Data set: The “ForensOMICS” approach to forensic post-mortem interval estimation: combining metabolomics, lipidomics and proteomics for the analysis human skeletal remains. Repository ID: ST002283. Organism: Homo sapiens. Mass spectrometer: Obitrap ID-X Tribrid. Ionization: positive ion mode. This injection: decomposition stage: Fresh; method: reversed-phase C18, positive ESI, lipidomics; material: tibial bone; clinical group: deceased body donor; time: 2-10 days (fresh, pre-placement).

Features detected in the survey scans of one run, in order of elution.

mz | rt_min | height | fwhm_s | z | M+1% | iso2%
648.5068 | 2.74 | 2.5e5 | 5 | 1 | 63 | -
603.4484 | 2.75 | 4.2e5 | 6 | 1 | 32 | -
1169.8534 | 2.75 | 3.2e5 | 11 | - | - | -
579.0825 | 2.75 | 2.4e5 | 2 | - | - | -
454.3903 | 2.76 | 7.7e5 | 6 | 1 | 30 | -
578.7481 | 2.78 | 4.3e5 | 7 | - | - | -
1008.7409 | 2.79 | 1.7e6 | 7 | 1 | 58 | 19
546.3538 | 2.79 | 7.8e5 | 6 | 1 | 37 | -
837.0911 | 2.79 | 5.4e5 | 8 | - | - | -
836.5895 | 2.80 | 1.9e6 | 7 | - | - | -
608.3243 | 2.80 | 3.1e5 | 6 | - | - | -
450.3703 | 2.80 | 2.4e5 | 6 | - | - | -
550.3875 | 2.83 | 9.1e5 | 6 | 1 | 42 | -
992.7462 | 2.83 | 5.1e5 | 5 | - | - | -
358.3689 | 2.84 | 1.1e6 | 4 | 1 | 26 | -
452.3957 | 2.84 | 9.3e5 | 7 | 1 | 28 | -
510.4374 | 2.84 | 7.4e5 | 8 | 1 | 39 | -
948.7199 | 2.84 | 5.9e5 | 5 | 1 | 54 | -
805.5754 | 2.84 | 4.3e5 | 3 | 2 | 86 | -
354.3376 | 2.84 | 3.7e5 | 6 | - | - | -
827.5881 | 2.84 | 2.8e5 | 5 | 2 | 88 | -
535.4229 | 2.84 | 2.8e5 | 6 | 1 | 36 | -
399.3956 | 2.84 | 2.8e5 | 6 | - | - | -
452.3155 | 2.84 | 2.6e5 | 7 | - | - | -
580.4802 | 2.84 | 2.6e5 | 5 | - | - | -
612.5056 | 2.84 | 2.6e5 | 7 | 1 | 55 | -
849.5999 | 2.84 | 2.5e5 | 6 | 2 | 72 | -
469.3619 | 2.85 | 1.5e6 | 7 | 2 | 53 | -
496.4220 | 2.85 | 9.5e5 | 8 | - | - | -
527.4032 | 2.85 | 9.3e5 | 40 | - | - | -
430.3901 | 2.85 | 7.8e5 | 6 | 1 | 24 | -
427.3905 | 2.85 | 4.6e5 | 5 | 1 | 31 | -
783.5629 | 2.85 | 3.3e5 | 8 | - | - | -
583.4127 | 2.85 | 3.1e5 | 8 | - | - | -
460.8492 | 2.85 | 2.5e5 | 6 | - | - | -
733.5518 | 2.85 | 2.5e5 | 6 | - | - | -
369.3852 | 2.87 | 3.7e5 | 6 | 1 | 21 | -
606.4961 | 2.87 | 3.4e5 | 8 | - | - | -
400.3796 | 2.87 | 3.3e5 | 6 | 1 | 40 | -
366.3015 | 2.87 | 2.7e5 | 7 | - | - | -
519.0435 | 2.88 | 1.4e6 | 7 | 3 | 82 | -
470.3661 | 2.88 | 2.7e5 | 6 | - | - | -
561.4380 | 2.90 | 4.9e5 | 7 | - | - | -
423.3592 | 2.90 | 3.2e5 | 6 | - | - | -
682.5986 | 2.92 | 4.2e5 | 7 | 1 | 59 | -
464.3857 | 2.92 | 2.8e5 | 6 | - | - | -
761.5492 | 2.93 | 8.1e5 | 2 | 2 | 56 | -
408.3693 | 2.93 | 7.7e5 | 10 | 1 | 26 | -
379.3331 | 2.93 | 6.2e5 | 4 | - | - | -
739.5373 | 2.93 | 5.9e5 | 6 | 2 | 87 | -
504.3685 | 2.93 | 5.7e5 | 6 | 3 | 73 | -
784.0644 | 2.93 | 4.5e5 | 3 | - | - | -
905.6968 | 2.93 | 3.7e5 | 3 | - | - | -
728.5891 | 2.93 | 3.5e5 | 6 | 1 | 36 | -
436.3641 | 2.93 | 3.4e5 | 7 | - | - | -
447.3488 | 2.93 | 3.1e5 | 4 | 2 | 68 | -
735.9864 | 2.93 | 2.6e5 | 2 | 2 | 74 | -
758.0011 | 2.93 | 2.5e5 | 3 | - | - | -
780.0121 | 2.93 | 2.4e5 | 3 | - | - | -
392.3747 | 2.93 | 2.4e5 | 12 | - | - | -
449.3748 | 2.94 | 5.8e5 | 6 | - | - | -
727.5275 | 2.96 | 5.9e5 | 6 | - | - | -
385.3801 | 2.98 | 9.7e5 | 6 | - | - | -
860.6671 | 2.98 | 4.5e5 | 7 | - | - | -
727.9980 | 2.98 | 2.4e5 | 4 | - | - | -
508.3769 | 2.99 | 1.7e6 | 5 | 1 | 27 | -
717.5231 | 2.99 | 9.9e5 | 3 | 2 | 65 | -
392.3171 | 2.99 | 6.2e5 | 5 | 1 | 26 | -
371.1023 | 2.99 | 5.6e5 | 4 | 1 | 30 | 14
695.5106 | 2.99 | 5.2e5 | 7 | 2 | 87 | -
568.4790 | 2.99 | 5.1e5 | 6 | 1 | 38 | -
1124.8241 | 2.99 | 4.5e5 | 3 | - | - | -
878.6397 | 2.99 | 3.2e5 | 4 | - | - | -
436.4006 | 2.99 | 3.1e5 | 7 | - | - | -
626.5211 | 2.99 | 2.8e5 | 5 | - | - | -
684.5629 | 2.99 | 2.7e5 | 8 | - | - | -
450.3787 | 2.99 | 2.6e5 | 7 | - | - | -
628.1951 | 3.00 | 1.8e6 | 4 | 1 | 63 | 42
724.5134 | 3.02 | 2.6e5 | 5 | - | - | -
366.3378 | 3.03 | 3.5e5 | 8 | - | - | -
367.3331 | 3.05 | 1.1e6 | 5 | 1 | 24 | -
365.3174 | 3.05 | 4.1e5 | 4 | 1 | 25 | -
744.5840 | 3.06 | 1.9e6 | 4 | 1 | 39 | -
673.4973 | 3.06 | 7.8e5 | 4 | 2 | 63 | -
352.3219 | 3.06 | 3.6e5 | 6 | 1 | 31 | -
702.5013 | 3.06 | 3.4e5 | 6 | 2 | 50 | -
651.4850 | 3.07 | 3.9e5 | 6 | 2 | 77 | -
393.3490 | 3.12 | 1.6e6 | 7 | - | - | -
617.4623 | 3.12 | 2.7e5 | 6 | - | - | -
391.3333 | 3.14 | 6.9e5 | 6 | - | - | -
441.2536 | 3.14 | 4.6e5 | 6 | 1 | 23 | -
743.5623 | 3.14 | 4.3e5 | 5 | - | - | -
765.5439 | 3.14 | 4.2e5 | 4 | 1 | 60 | -
408.3097 | 3.14 | 3.4e5 | 8 | 1 | 28 | -
950.6357 | 3.14 | 3.0e5 | 6 | 1 | 64 | -
415.3308 | 3.15 | 1.8e6 | 4 | 1 | 28 | -
700.5580 | 3.15 | 1.6e6 | 6 | 1 | 43 | -
443.3358 | 3.15 | 1.5e6 | 4 | 1 | 28 | -
532.3749 | 3.15 | 1.4e6 | 4 | 1 | 33 | -
379.2833 | 3.15 | 1.1e6 | 5 | 1 | 18 | -
487.3617 | 3.15 | 1.1e6 | 2 | 1 | 34 | -
399.3094 | 3.15 | 1.1e6 | 4 | 1 | 25 | -
413.3151 | 3.15 | 9.4e5 | 4 | 1 | 27 | -
531.3877 | 3.15 | 8.6e5 | 3 | - | - | -
429.3197 | 3.15 | 8.6e5 | 10 | - | - | -
575.4136 | 3.15 | 7.9e5 | 6 | - | - | -
473.3461 | 3.15 | 7.5e5 | 3 | 1 | 25 | -
517.3722 | 3.15 | 6.4e5 | 2 | - | - | -
488.3123 | 3.15 | 6.3e5 | 5 | 1 | 46 | -
619.4402 | 3.15 | 5.4e5 | 11 | - | - | -
705.5139 | 3.15 | 5.1e5 | 4 | - | - | -
639.9462 | 3.15 | 5.0e5 | 3 | 2 | 57 | -
663.4642 | 3.15 | 4.9e5 | 6 | - | - | -
561.3981 | 3.15 | 4.8e5 | 7 | - | - | -
629.4698 | 3.15 | 4.7e5 | 6 | 2 | 38 | -
620.4109 | 3.15 | 4.4e5 | 3 | - | - | -
501.3412 | 3.15 | 4.3e5 | 4 | - | - | -
547.3614 | 3.15 | 4.3e5 | 6 | - | - | -
514.3979 | 3.15 | 4.1e5 | 2 | - | - | -
635.4143 | 3.15 | 3.9e5 | 13 | - | - | -
457.3513 | 3.15 | 3.8e5 | 4 | - | - | -
605.4243 | 3.15 | 3.7e5 | 6 | - | - | -
618.4352 | 3.15 | 3.6e5 | 5 | - | - | -
665.4235 | 3.15 | 3.1e5 | 12 | - | - | -
501.3790 | 3.15 | 3.0e5 | 5 | - | - | -
751.5182 | 3.15 | 2.9e5 | 7 | 1 | 46 | -
503.3358 | 3.15 | 2.8e5 | 8 | - | - | -
402.2992 | 3.15 | 2.7e5 | 4 | - | - | -
628.3984 | 3.15 | 2.7e5 | 4 | - | - | -
369.2990 | 3.15 | 2.7e5 | 6 | - | - | -
545.3667 | 3.15 | 2.6e5 | 4 | - | - | -
649.4504 | 3.15 | 2.6e5 | 6 | - | - | -
431.3044 | 3.15 | 2.5e5 | 4 | - | - | -
424.2838 | 3.15 | 2.5e5 | 6 | - | - | -
380.3170 | 3.16 | 2.6e5 | 7 | - | - | -
594.9471 | 3.17 | 8.6e5 | 6 | - | - | -
523.3615 | 3.17 | 5.9e5 | 4 | - | - | -
447.2706 | 3.17 | 4.6e5 | 4 | - | - | -
407.3646 | 3.17 | 3.2e5 | 6 | - | - | -
595.4480 | 3.17 | 2.5e5 | 7 | - | - | -
617.9332 | 3.18 | 3.2e5 | 4 | - | - | -
955.5913 | 3.18 | 3.2e5 | 5 | 1 | 64 | -
429.3462 | 3.18 | 3.0e5 | 4 | - | - | -
595.9205 | 3.18 | 2.6e5 | 3 | - | - | -
656.5318 | 3.19 | 1.4e6 | 7 | 1 | 44 | -
1173.8060 | 3.19 | 8.6e5 | 4 | 1 | 76 | 32
1189.7807 | 3.19 | 6.9e5 | 4 | 1 | 61 | 24
658.4754 | 3.19 | 3.6e5 | 18 | - | - | -
679.4408 | 3.19 | 3.5e5 | 10 | - | - | -
544.4216 | 3.21 | 4.8e5 | 8 | 1 | 29 | -
1146.7581 | 3.21 | 3.9e5 | 6 | - | - | -
452.5201 | 3.21 | 3.0e5 | 6 | - | - | -
607.4588 | 3.21 | 2.8e5 | 9 | 2 | 120 | -
844.5874 | 3.21 | 2.6e5 | 3 | - | - | -
1145.7551 | 3.24 | 5.6e5 | 7 | - | - | -
1129.7794 | 3.26 | 7.6e5 | 6 | 1 | 70 | 27
1008.7412 | 3.26 | 3.3e5 | 7 | - | - | -
612.5053 | 3.27 | 1.2e6 | 5 | 1 | 34 | -
549.3770 | 3.27 | 1.2e6 | 9 | 1 | 39 | -
501.3564 | 3.27 | 9.3e5 | 4 | 1 | 30 | -
1085.7537 | 3.27 | 8.8e5 | 5 | 1 | 51 | 26
482.4223 | 3.27 | 6.9e5 | 3 | 1 | 35 | -
456.4061 | 3.27 | 5.5e5 | 3 | 1 | 36 | -
509.3224 | 3.27 | 5.4e5 | 3 | 1 | 42 | -
576.3849 | 3.27 | 5.3e5 | 3 | 2 | 57 | -
557.4456 | 3.27 | 4.8e5 | 18 | - | - | -
441.2987 | 3.27 | 4.8e5 | 5 | - | - | -
1101.7293 | 3.27 | 4.7e5 | 8 | 1 | 75 | 31
585.4439 | 3.27 | 4.4e5 | 4 | 1 | 30 | -
385.2940 | 3.27 | 3.8e5 | 5 | - | - | -
878.6414 | 3.27 | 3.8e5 | 28 | - | - | -
739.5374 | 3.27 | 3.7e5 | 3 | 1 | 35 | -
843.5840 | 3.27 | 3.7e5 | 8 | - | - | -
573.9072 | 3.27 | 3.6e5 | 4 | 2 | 67 | -
924.1404 | 3.27 | 3.3e5 | 13 | - | - | -
457.3147 | 3.27 | 3.2e5 | 5 | - | - | -
589.4446 | 3.27 | 3.2e5 | 6 | - | - | -
640.5367 | 3.27 | 3.2e5 | 11 | 1 | 39 | -
595.9204 | 3.27 | 3.0e5 | 3 | 2 | 67 | -
406.3092 | 3.27 | 2.7e5 | 3 | - | - | -
391.3433 | 3.27 | 2.6e5 | 6 | - | - | -
717.5215 | 3.27 | 2.6e5 | 15 | - | - | -
384.3273 | 3.27 | 2.6e5 | 5 | - | - | -
429.2990 | 3.27 | 2.4e5 | 3 | - | - | -
665.4973 | 3.28 | 8.7e5 | 8 | - | - | -
399.3093 | 3.28 | 8.5e5 | 7 | 1 | 22 | -
551.8943 | 3.28 | 4.0e5 | 3 | - | - | -
355.2829 | 3.28 | 3.9e5 | 9 | - | - | -
614.4487 | 3.28 | 3.8e5 | 11 | - | - | -
554.3719 | 3.28 | 3.7e5 | 2 | - | - | -
865.5966 | 3.28 | 3.4e5 | 10 | 1 | 55 | -
563.4310 | 3.28 | 3.0e5 | 5 | - | - | -
405.3472 | 3.28 | 2.6e5 | 5 | - | - | -
449.1534 | 3.29 | 4.7e5 | 5 | - | - | -
693.4555 | 3.30 | 1.4e6 | 4 | 1 | 35 | -
574.3848 | 3.30 | 1.0e6 | 4 | 1 | 28 | -
552.4019 | 3.30 | 4.5e5 | 6 | 1 | 31 | -
463.3794 | 3.30 | 4.2e5 | 9 | 1 | 27 | -
666.5001 | 3.30 | 3.5e5 | 8 | - | - | -
693.5193 | 3.30 | 3.3e5 | 6 | - | - | -
519.3670 | 3.30 | 3.0e5 | 6 | - | - | -
538.4684 | 3.30 | 3.0e5 | 11 | - | - | -
665.4638 | 3.30 | 2.6e5 | 6 | - | - | -
517.1406 | 3.31 | 2.7e5 | 8 | - | - | -
571.3588 | 3.33 | 1.1e6 | 5 | 1 | 32 | -
1041.7269 | 3.33 | 8.9e5 | 3 | 1 | 58 | -
1057.7013 | 3.33 | 7.6e5 | 3 | 1 | 50 | -
707.4880 | 3.33 | 5.6e5 | 6 | 1 | 56 | -
519.3454 | 3.33 | 5.5e5 | 6 | - | - | -
600.4004 | 3.33 | 4.4e5 | 5 | - | - | -
417.3465 | 3.33 | 3.9e5 | 4 | - | - | -
800.5615 | 3.33 | 3.1e5 | 15 | - | - | -
569.4823 | 3.33 | 2.9e5 | 7 | - | - | -
390.2995 | 3.33 | 2.8e5 | 4 | - | - | -
383.3145 | 3.34 | 3.2e5 | 6 | - | - | -
379.3196 | 3.35 | 7.5e5 | 3 | 1 | 21 | -
686.5572 | 3.35 | 4.3e5 | 13 | 1 | 49 | -
368.3172 | 3.36 | 1.1e6 | 5 | 1 | 22 | -
507.3669 | 3.36 | 2.9e5 | 11 | 1 | 45 | -
568.4787 | 3.37 | 7.8e5 | 6 | - | - | -
995.7552 | 3.37 | 2.4e5 | 5 | - | - | -
591.3881 | 3.38 | 2.5e5 | 22 | - | - | -
607.0956 | 3.39 | 3.5e5 | 12 | - | - | -
1006.6608 | 3.39 | 2.7e5 | 5 | 1 | 81 | -
1013.6756 | 3.40 | 6.1e5 | 3 | 1 | 57 | 23
452.3593 | 3.40 | 5.3e5 | 18 | 1 | 23 | -
997.7010 | 3.40 | 4.9e5 | 6 | 1 | 49 | -
887.6102 | 3.40 | 3.1e5 | 14 | - | - | -
496.8774 | 3.40 | 2.8e5 | 5 | 2 | 70 | -
714.5883 | 3.41 | 8.0e5 | 9 | 1 | 48 | -
1034.6937 | 3.41 | 4.6e5 | 6 | 1 | 57 | 28
530.4423 | 3.41 | 4.2e5 | 6 | 1 | 46 | -
539.0505 | 3.41 | 4.0e5 | 18 | - | - | -
568.4013 | 3.41 | 3.1e5 | 8 | - | - | -
596.5103 | 3.42 | 2.9e5 | 16 | - | - | -
474.8646 | 3.44 | 2.5e5 | 8 | 2 | 62 | -
578.0790 | 3.45 | 5.4e5 | 6 | - | - | -
539.3849 | 3.45 | 3.1e5 | 18 | - | - | -
528.4273 | 3.45 | 2.7e5 | 8 | - | - | -
969.6502 | 3.46 | 2.9e5 | 7 | 1 | 66 | -
556.4599 | 3.47 | 7.1e5 | 7 | - | - | -
524.4529 | 3.47 | 5.7e5 | 9 | 1 | 36 | -
622.1057 | 3.47 | 4.2e5 | 6 | - | - | -
533.3829 | 3.47 | 3.5e5 | 13 | - | - | -
953.6746 | 3.47 | 2.9e5 | 6 | 1 | 34 | -
577.7448 | 3.49 | 4.9e5 | 27 | 1 | 34 | -
592.7547 | 3.49 | 4.4e5 | 24 | - | - | -
638.5361 | 3.49 | 2.6e5 | 11 | - | - | -
907.7028 | 3.49 | 2.6e5 | 5 | - | - | -
621.7710 | 3.50 | 3.1e5 | 6 | 1 | 35 | -
492.3647 | 3.50 | 2.5e5 | 7 | - | - | -
461.3648 | 3.51 | 9.2e5 | 6 | 2 | 43 | -
580.4300 | 3.51 | 2.7e5 | 18 | - | - | -
822.0728 | 3.52 | 5.1e5 | 7 | 2 | 67 | -
964.7146 | 3.52 | 3.3e5 | 5 | 1 | 81 | -
909.6492 | 3.52 | 2.9e5 | 3 | - | - | -
1140.8194 | 3.52 | 2.7e5 | 5 | - | - | -
761.5480 | 3.52 | 2.6e5 | 6 | 2 | 72 | -
730.2461 | 3.53 | 1.8e6 | 3 | 1 | 67 | 51
557.4138 | 3.53 | 9.6e5 | 25 | 2 | 81 | -
466.4113 | 3.53 | 9.4e5 | 3 | - | - | -
510.4373 | 3.53 | 9.2e5 | 3 | 1 | 27 | -
777.5446 | 3.53 | 7.9e5 | 9 | - | - | -
792.5640 | 3.53 | 7.8e5 | 3 | - | - | -
378.3591 | 3.53 | 7.8e5 | 17 | - | - | -
584.4740 | 3.53 | 6.5e5 | 11 | - | - | -
712.5091 | 3.53 | 6.1e5 | 5 | - | - | -
548.7288 | 3.53 | 5.8e5 | 22 | 3 | 52 | -
563.4039 | 3.53 | 5.7e5 | 20 | 3 | 51 | -
513.3879 | 3.53 | 5.3e5 | 25 | - | - | -
445.1212 | 3.53 | 5.2e5 | 4 | 1 | 37 | 25
364.3431 | 3.53 | 4.9e5 | 20 | 1 | 22 | -
533.7187 | 3.53 | 4.7e5 | 17 | - | - | -
705.2130 | 3.53 | 4.6e5 | 5 | 1 | 40 | -
524.3752 | 3.53 | 4.5e5 | 5 | - | - | -
491.3752 | 3.53 | 4.3e5 | 25 | 2 | 74 | -
550.2363 | 3.53 | 4.1e5 | 4 | - | - | -
409.3796 | 3.53 | 4.1e5 | 4 | 1 | 27 | -
519.0435 | 3.53 | 3.9e5 | 18 | - | - | -
436.3644 | 3.53 | 3.8e5 | 10 | 1 | 29 | -
480.3907 | 3.53 | 3.3e5 | 5 | 1 | 34 | -
866.0988 | 3.53 | 3.2e5 | 3 | - | - | -
727.0264 | 3.53 | 3.2e5 | 5 | - | - | -
607.7646 | 3.53 | 3.2e5 | 11 | - | - | -
534.3871 | 3.53 | 3.2e5 | 14 | - | - | -
497.4253 | 3.53 | 3.1e5 | 9 | - | - | -
554.4635 | 3.53 | 3.1e5 | 8 | - | - | -
583.0766 | 3.53 | 3.1e5 | 8 | - | - | -
554.0601 | 3.53 | 3.0e5 | 19 | - | - | -
1096.7938 | 3.53 | 3.0e5 | 5 | - | - | -
636.4467 | 3.53 | 2.8e5 | 8 | 3 | 110 | -
684.5630 | 3.53 | 2.8e5 | 5 | - | - | -
888.1119 | 3.53 | 2.6e5 | 5 | 2 | 54 | -
660.5171 | 3.53 | 2.5e5 | 13 | - | - | -
844.5872 | 3.53 | 2.5e5 | 4 | - | - | -
423.3886 | 3.53 | 2.4e5 | 7 | - | - | -
408.3695 | 3.54 | 6.6e5 | 24 | - | - | -
480.4270 | 3.54 | 6.3e5 | 7 | 1 | 33 | -
592.4203 | 3.54 | 3.5e5 | 9 | - | - | -
651.1219 | 3.54 | 2.5e5 | 7 | 3 | 87 | -
597.7521 | 3.54 | 2.5e5 | 3 | 3 | 75 | -
435.3956 | 3.54 | 2.5e5 | 5 | - | - | -
508.4581 | 3.54 | 2.5e5 | 6 | - | - | -
535.9027 | 3.58 | 4.5e5 | 25 | - | - | -
448.3386 | 3.60 | 2.9e5 | 18 | - | - | -
470.3514 | 3.60 | 2.7e5 | 3 | - | - | -
422.3853 | 3.61 | 1.2e6 | 9 | - | - | -
548.3943 | 3.61 | 5.9e5 | 19 | - | - | -
568.7352 | 3.61 | 3.2e5 | 2 | - | - | -
712.6633 | 3.61 | 3.1e5 | 3 | 1 | 41 | -
668.9845 | 3.61 | 2.6e5 | 4 | - | - | -
612.7619 | 3.61 | 2.5e5 | 4 | - | - | -
637.1155 | 3.61 | 2.5e5 | 6 | - | - | -
365.3039 | 3.65 | 4.7e5 | 5 | - | - | -
923.6385 | 3.65 | 2.7e5 | 16 | - | - | -
436.4007 | 3.66 | 5.2e5 | 14 | 1 | 27 | -
602.4438 | 3.66 | 3.9e5 | 15 | - | - | -
717.5219 | 3.66 | 2.7e5 | 17 | - | - | -
668.5472 | 3.66 | 2.5e5 | 6 | - | - | -
513.8898 | 3.71 | 4.4e5 | 6 | - | - | -
519.3781 | 3.71 | 4.2e5 | 3 | - | - | -
607.4304 | 3.71 | 3.5e5 | 14 | - | - | -
593.0893 | 3.71 | 3.1e5 | 7 | - | - | -
541.4154 | 3.71 | 3.0e5 | 3 | - | - | -
524.7098 | 3.71 | 2.5e5 | 8 | - | - | -
420.4060 | 3.72 | 8.1e5 | 4 | 1 | 28 | -
395.3640 | 3.72 | 4.3e5 | 4 | 1 | 32 | -
955.5702 | 3.72 | 4.1e5 | 6 | 1 | 73 | 28
494.4429 | 3.72 | 3.5e5 | 13 | 1 | 37 | -
392.3748 | 3.72 | 3.4e5 | 7 | 1 | 30 | -
391.2856 | 3.72 | 1.3e6 | 5 | 1 | 24 | -
375.3482 | 3.72 | 1.2e6 | 5 | 1 | 25 | -
466.3749 | 3.72 | 3.7e5 | 3 | - | - | -
553.7260 | 3.72 | 3.6e5 | 10 | - | - | -
413.2674 | 3.72 | 3.2e5 | 8 | - | - | -
694.5625 | 3.72 | 2.7e5 | 3 | 1 | 40 | -
469.3619 | 3.72 | 2.7e5 | 3 | - | - | -
758.5781 | 3.72 | 2.4e5 | 6 | 1 | 72 | -
564.4391 | 3.75 | 2.8e5 | 6 | 1 | 42 | -
793.5442 | 3.75 | 2.6e5 | 5 | - | - | -
939.5958 | 3.76 | 7.6e5 | 7 | 1 | 65 | 27
538.4247 | 3.76 | 2.4e5 | 6 | - | - | -
473.3459 | 3.78 | 7.1e5 | 4 | 1 | 23 | -
777.5735 | 3.78 | 4.6e5 | 6 | 1 | 38 | -
443.2691 | 3.78 | 4.1e5 | 4 | - | - | -
427.2738 | 3.78 | 3.4e5 | 4 | - | - | -
545.3669 | 3.78 | 2.9e5 | 6 | - | - | -
501.3788 | 3.78 | 2.5e5 | 4 | - | - | -
443.3354 | 3.79 | 1.3e6 | 4 | 1 | 25 | -
487.3615 | 3.79 | 9.5e5 | 4 | - | - | -
399.3092 | 3.79 | 7.9e5 | 5 | 1 | 21 | -
531.3875 | 3.79 | 7.6e5 | 4 | - | - | -
429.3196 | 3.79 | 6.4e5 | 4 | 1 | 31 | -
575.4135 | 3.79 | 4.9e5 | 4 | - | - | -
517.3717 | 3.79 | 4.2e5 | 5 | - | - | -
663.4631 | 3.79 | 4.2e5 | 5 | - | - | -
686.4505 | 3.79 | 3.5e5 | 5 | 2 | 61 | -
457.3146 | 3.79 | 3.4e5 | 4 | - | - | -
708.4635 | 3.79 | 3.3e5 | 6 | 2 | 74 | -
586.4208 | 3.79 | 3.2e5 | 5 | 1 | 54 | -
413.2885 | 3.79 | 3.1e5 | 4 | - | - | -
707.4925 | 3.79 | 2.7e5 | 6 | - | - | -
716.4576 | 3.79 | 2.7e5 | 4 | 2 | 82 | -
561.3984 | 3.79 | 2.6e5 | 10 | - | - | -
605.4239 | 3.79 | 2.6e5 | 5 | - | - | -
738.4684 | 3.79 | 2.5e5 | 5 | 2 | 98 | -
501.3406 | 3.79 | 2.5e5 | 5 | - | - | -
386.3430 | 3.80 | 6.4e5 | 5 | 1 | 29 | -
371.3168 | 3.81 | 1.3e6 | 5 | 1 | 25 | -
671.4866 | 3.81 | 9.1e5 | 4 | - | - | -
672.4902 | 3.81 | 7.5e5 | 10 | - | - | -
418.3459 | 3.81 | 6.8e5 | 6 | 1 | 26 | 28
733.5473 | 3.81 | 5.8e5 | 4 | 1 | 52 | -
408.3249 | 3.81 | 5.0e5 | 5 | - | - | -
664.5882 | 3.81 | 4.2e5 | 6 | 1 | 41 | -
397.3300 | 3.81 | 4.1e5 | 4 | - | - | -
619.4398 | 3.81 | 4.0e5 | 8 | - | - | -
664.4371 | 3.81 | 3.6e5 | 4 | 2 | 62 | -
752.4888 | 3.81 | 3.5e5 | 3 | 2 | 53 | -
730.4772 | 3.81 | 3.3e5 | 5 | 2 | 81 | -
589.4444 | 3.81 | 3.3e5 | 4 | - | - | -
385.2937 | 3.81 | 3.0e5 | 5 | - | - | -
456.3018 | 3.81 | 3.0e5 | 4 | - | - | -
642.4244 | 3.81 | 2.9e5 | 6 | 2 | 71 | -
694.4433 | 3.81 | 2.7e5 | 4 | 2 | 88 | -
416.3747 | 3.81 | 2.6e5 | 6 | - | - | -
393.2989 | 3.82 | 6.8e5 | 5 | 1 | 22 | -
526.1902 | 3.83 | 6.9e5 | 2 | - | - | -
494.3616 | 3.84 | 2.8e5 | 6 | - | - | -
469.1416 | 3.86 | 3.4e5 | 6 | - | - | -
590.4533 | 3.86 | 2.8e5 | 6 | - | - | -
727.9992 | 3.86 | 2.7e5 | 10 | - | - | -
657.4834 | 3.86 | 2.5e5 | 7 | - | - | -
551.3928 | 3.86 | 2.5e5 | 9 | 1 | 56 | -
666.5312 | 3.86 | 2.5e5 | 12 | 1 | 50 | -
451.1690 | 3.87 | 9.5e5 | 6 | 1 | 16 | -
433.3897 | 3.87 | 8.2e5 | 7 | 1 | 31 | -
367.2168 | 3.87 | 5.1e5 | 4 | - | - | -
603.4667 | 3.87 | 4.5e5 | 5 | 1 | 44 | -
687.4196 | 3.87 | 4.4e5 | 6 | 1 | 42 | -
